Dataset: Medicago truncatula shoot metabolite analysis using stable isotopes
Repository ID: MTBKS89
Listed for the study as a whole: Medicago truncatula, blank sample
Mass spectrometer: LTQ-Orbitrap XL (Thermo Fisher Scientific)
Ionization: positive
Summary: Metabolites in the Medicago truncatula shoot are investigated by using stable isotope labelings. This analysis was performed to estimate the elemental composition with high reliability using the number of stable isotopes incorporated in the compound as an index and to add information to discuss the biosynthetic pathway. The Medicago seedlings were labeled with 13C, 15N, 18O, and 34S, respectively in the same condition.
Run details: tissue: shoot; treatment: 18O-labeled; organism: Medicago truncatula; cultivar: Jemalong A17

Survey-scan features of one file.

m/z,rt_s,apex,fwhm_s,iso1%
528.223,1471,4.2e5,11,31
526.219,1471,2.6e5,11,26
1263.601,1471,2.5e5,11,75
554.213,1471,2.4e5,11,28
603.213,1471,1.7e5,15,-
447.092,1471,1.6e5,11,-
306.106,1471,1.5e5,11,34
1261.598,1471,1.2e5,11,80
552.209,1471,1.2e5,11,34
715.296,1471,9.7e4,18,78
531.358,1471,9.5e4,13,40
1395.644,1473,5.3e5,13,77
409.207,1473,3.8e5,11,16
735.256,1473,3.5e5,13,37
1416.680,1473,3.1e5,13,63
867.298,1473,2.8e5,11,40
1414.675,1473,2.5e5,13,56
431.189,1473,2.5e5,8,17
1393.640,1473,2.5e5,13,74
426.234,1473,2.2e5,11,-
353.144,1473,1.7e5,8,-
335.134,1473,1.4e5,8,-
1412.672,1473,1.4e5,13,73
1419.631,1473,1.3e5,13,67
1075.547,1473,1.2e5,11,58
249.061,1473,1.1e5,11,-
1398.151,1473,1.0e5,8,103
1391.636,1473,9.4e4,13,67
1417.626,1473,9.3e4,13,89
716.297,1475,2.8e5,13,59
594.220,1475,2.4e5,9,-
592.216,1475,2.3e5,9,-
349.155,1477,2.0e5,9,-
632.246,1477,1.6e5,9,-
347.151,1477,1.2e5,9,-
226.078,1480,3.4e5,11,-
415.181,1480,2.5e5,11,-
734.309,1480,2.3e5,11,68
1429.664,1480,1.8e5,9,71
733.307,1480,1.6e5,9,67
